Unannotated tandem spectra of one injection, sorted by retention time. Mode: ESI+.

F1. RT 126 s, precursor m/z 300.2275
strong (>30%): 133.086 137.060 283.175
medium (5-30%): 94.040 122.036 130.063 135.045 142.087 153.073 160.849 170.072 177.114 195.124 197.133 209.098 215.019 221.138 225.126 235.127 239.153 257.240 258.253 264.233 273.114 284.178 285.114 285.183
weak (<5%): 105.029

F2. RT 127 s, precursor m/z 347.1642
strong (>30%): 185.081
medium (5-30%): 110.036 125.059 139.039 153.055 154.062 164.082 186.081 201.109 331.124
weak (<5%): 95.011 99.044 103.054 106.036 111.044 130.058 135.048 141.056 163.040 182.058 193.048 212.093 266.157 303.153 309.133 312.155 327.089 329.130

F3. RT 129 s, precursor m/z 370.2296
strong (>30%): 110.071 117.068 118.066 130.064 137.035 171.097 236.109 324.191 328.216 355.069 363.688
medium (5-30%): 93.047 105.070 139.049 153.051 155.079 179.002 221.129 226.171 240.137 243.052 244.122 294.127 297.173 309.152 325.131 326.157 328.690

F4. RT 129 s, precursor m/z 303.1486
strong (>30%): 137.059
medium (5-30%): 94.041 122.036 138.063 152.059 153.068 157.126 169.065 181.064 241.090 253.084 259.072 285.277
weak (<5%): 100.077 105.036 116.065 136.048 139.069 140.045 141.067 151.078 168.064 170.073 208.113 209.141 225.097 227.129 303.145

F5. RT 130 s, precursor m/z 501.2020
strong (>30%): 123.043 132.100 137.060 141.103 164.092 177.055 183.060 185.080 206.093 213.102 216.067 267.121 281.023 281.093 283.131 284.047 285.201 293.030 320.168 359.202 366.195 369.998 402.177 413.217 430.163 439.233 482.265 498.146

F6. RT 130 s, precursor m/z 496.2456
strong (>30%): 185.080 186.084
medium (5-30%): 95.060 98.978 104.043 120.075 125.061 153.053 154.063 157.086 170.056 171.100 175.126 179.053 239.143 240.076 251.085 301.131 311.114 317.116 322.112 337.108 347.134 370.132 390.148 413.221 438.946 493.229

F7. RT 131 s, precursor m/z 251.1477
strong (>30%): 105.029 107.044 123.067 130.090 131.122 137.098 143.068 143.107 158.995 167.016 171.100 180.086 181.054 191.076 191.106 192.073 193.140 195.015 195.059 196.037 202.055 205.113 208.943 220.054 221.050 227.135 233.074 242.135

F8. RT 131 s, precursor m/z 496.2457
strong (>30%): 153.056 185.080
medium (5-30%): 125.058 129.105 154.063 156.076 165.060 167.073 170.056 178.062 182.056 186.084 195.062 209.082 211.087 221.074 237.042 251.086 299.111 301.117 347.146 414.495 415.240 420.226 428.133 452.203 474.247 493.199

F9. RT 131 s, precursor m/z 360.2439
strong (>30%): 105.033 163.076
medium (5-30%): 123.041 129.099 132.101 164.081 165.084 181.045 182.046 184.098 185.080 193.049 201.122 208.162 230.125 232.079 261.060 263.065 267.156 278.104 279.199 294.148 313.123 326.258 343.101 350.193
weak (<5%): 122.041 181.016

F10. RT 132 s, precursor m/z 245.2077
strong (>30%): 92.060 111.080 119.086 125.099 132.102 133.105 134.070 134.105 135.076 139.075 145.051 147.113 151.072 153.091 154.093 163.147 164.008 197.130 199.181 202.125 207.059 207.101 209.117 211.131 225.145 227.117 243.132 243.140

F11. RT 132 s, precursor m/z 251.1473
strong (>30%): 95.060 96.049 105.035 111.111 114.059 121.044 125.058 125.098 139.054 139.072 161.053 162.051 173.117 181.045 187.041 188.069 189.075 196.049 205.077 210.068 215.001 217.102 223.105 226.073 234.070 243.176 249.098 249.161

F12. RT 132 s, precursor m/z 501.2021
strong (>30%): 110.072 111.044 119.051 131.085 139.035 158.995 161.091 207.034 211.087 212.119 223.093 227.111 239.140 258.020 284.168 288.190 292.095 381.242 415.487 444.252 457.235 469.876 470.867 485.181 493.913 498.164 498.741 499.276

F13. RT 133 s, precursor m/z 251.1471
strong (>30%): 107.087 111.080 121.036 131.001 132.089 135.083 137.094 148.047 158.062 158.122 165.990 175.039 181.991 187.052 188.073 191.057 192.078 193.085 193.121 210.120 214.052 215.036 221.061 223.094 224.059 232.133 235.142 249.115

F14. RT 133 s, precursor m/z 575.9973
strong (>30%): 182.079 185.081 199.116 202.082 213.110 227.094 235.105 265.107 265.128 269.120 327.172 333.134 337.107 356.152 365.136 366.151 387.216 452.220 476.775 479.975 508.237 532.094 533.095 551.752 569.945 570.271 574.021 574.150

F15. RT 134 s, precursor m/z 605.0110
strong (>30%): 145.060 165.056 182.081 241.090 244.144 253.170 266.136 269.108 317.124 337.105 345.213 365.136 422.203 422.709 478.130 485.733 486.232 498.141 512.247 522.747 531.258 544.596 554.279 588.279 595.297 598.956 599.290 599.616

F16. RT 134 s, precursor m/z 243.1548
strong (>30%): 132.102 197.129
medium (5-30%): 121.991 129.065 133.100 136.074 139.076 151.038 151.072 153.093 165.995 173.036 177.132 179.107 182.114 186.058 187.093 193.112 198.130 198.176 199.135 202.969 203.113 208.145 209.116 212.087 223.057 226.183

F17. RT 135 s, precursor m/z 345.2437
strong (>30%): 163.076 185.081 214.118
medium (5-30%): 105.033 121.029 125.059 139.039 153.052 154.061 164.080 186.084 187.106 197.092 211.075 212.089 229.118 246.145 282.182 283.178 300.190 327.202 328.188
weak (<5%): 111.044 155.069 169.097 170.057 215.106 228.132

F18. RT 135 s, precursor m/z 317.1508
strong (>30%): 105.034 133.028 149.059 150.063 167.071 182.058 194.057 197.081 209.081 227.090 251.091 263.090 281.101
medium (5-30%): 106.039 115.039 133.048 139.079 151.037 153.053 163.041 178.061 181.050 184.070 195.063 210.084 233.077 264.099 282.103

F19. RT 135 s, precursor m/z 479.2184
strong (>30%): 133.049 153.054 185.079 194.058 197.080 209.080 227.090 281.101 299.111 311.111
medium (5-30%): 97.026 115.038 137.061 145.049 152.048 178.061 181.084 182.057 184.074 220.076 221.077 235.095 251.092 263.095 267.122 293.101 317.125 476.743

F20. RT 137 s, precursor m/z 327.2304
strong (>30%): 133.086
medium (5-30%): 107.066 116.947 131.069 133.112 134.087 177.112 178.120 189.072 195.121 213.102 219.126 221.139 223.055 233.128 239.152 246.117 256.206 275.105 281.090 283.174 284.121 284.205 285.191 285.279 308.132 309.189 325.145

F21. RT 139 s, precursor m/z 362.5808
strong (>30%): 163.075
medium (5-30%): 105.034 110.988 129.101 143.118 147.048 153.085 164.078 171.112 172.112 211.133 213.161 214.020 221.096 229.120 264.104 268.175 289.860 290.148 305.154 306.158 313.690 325.153 327.160 343.160 351.198 355.931 360.223

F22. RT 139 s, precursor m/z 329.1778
strong (>30%): 136.076 149.060
medium (5-30%): 91.054 105.033 107.051 119.050 123.080 133.085 135.081 137.078 146.063 166.086 171.080 177.112 204.066 206.091 207.045 224.083 226.115 228.160 229.160 243.136 285.288 293.153 303.111 312.114 314.148 327.197

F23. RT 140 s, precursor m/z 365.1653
strong (>30%): 94.066 110.112 121.044 136.074 139.050 157.091 165.067 187.066 201.151 204.103 227.107 235.107 258.087 273.121 275.098 299.109 305.142 321.075 322.172 323.155 326.998 346.185 348.133 349.140 356.655 362.192 363.162 363.205

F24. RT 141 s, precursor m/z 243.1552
strong (>30%): 132.102 197.129 241.141
medium (5-30%): 129.066 133.106 141.063 153.091 198.131 207.138 211.133
weak (<5%): 99.043 103.054 109.061 116.080 130.051 134.107 152.105 161.096 169.122 179.110 180.092 181.087 189.023 219.061 221.072 225.123 225.144 227.090

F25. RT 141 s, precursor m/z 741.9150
strong (>30%): 213.087 229.094 241.092 257.090 270.102 286.116 312.160 327.081 327.138 328.193 343.133 372.173 382.144 383.153 399.193 400.166 409.181 416.214 485.247 486.245 487.262 495.236 496.239 512.247 513.238 524.298 590.795 647.813

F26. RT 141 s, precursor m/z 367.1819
strong (>30%): 365.136
medium (5-30%): 121.041 139.051 304.168 323.154 349.140 365.192
weak (<5%): 91.053 93.045 110.072 111.116 129.105 134.100 141.117 159.057 163.071 189.083 204.080 207.973 209.116 219.102 221.112 221.133 225.126 229.114 234.103 243.104 305.143

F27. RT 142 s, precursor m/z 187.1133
strong (>30%): 123.080
medium (5-30%): 91.055 95.087 99.079 103.058 109.069 116.973 118.066 122.072 124.083 125.098 126.067 129.067 129.085 134.979 138.972 139.079 141.091 143.120 151.076 151.111 163.126 165.985 167.067 169.083 169.130 176.054 181.983

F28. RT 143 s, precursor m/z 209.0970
strong (>30%): 95.088 105.034 123.080 147.118 149.060 153.056 153.094 154.056 161.132 167.073 167.105 169.121 179.071 193.112 207.099 207.140
medium (5-30%): 105.073 107.087 109.063 127.087 129.071 149.021 172.145 180.073 189.929 190.134 191.063 199.038

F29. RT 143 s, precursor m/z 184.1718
strong (>30%): 95.086 101.095 108.081 109.063 123.080 125.107 141.090 141.959 142.133 151.075 167.106 169.086
medium (5-30%): 91.015 93.070 97.970 100.114 104.072 109.102 113.957 126.110 129.094 137.096 139.110 143.956 157.081 159.158 176.146 182.098

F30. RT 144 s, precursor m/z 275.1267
strong (>30%): 159.091 184.076 202.086
medium (5-30%): 105.035 128.061 129.072 130.065 154.064 156.080 160.098 168.080 185.109 188.069 198.048 203.086 212.069 229.100 239.130 240.071 241.064 241.148 243.121 258.075 259.077 259.152 260.154
weak (<5%): 113.094 229.036

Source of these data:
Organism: Homo sapiens
MS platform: maXis
This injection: material: skin swab
Dataset: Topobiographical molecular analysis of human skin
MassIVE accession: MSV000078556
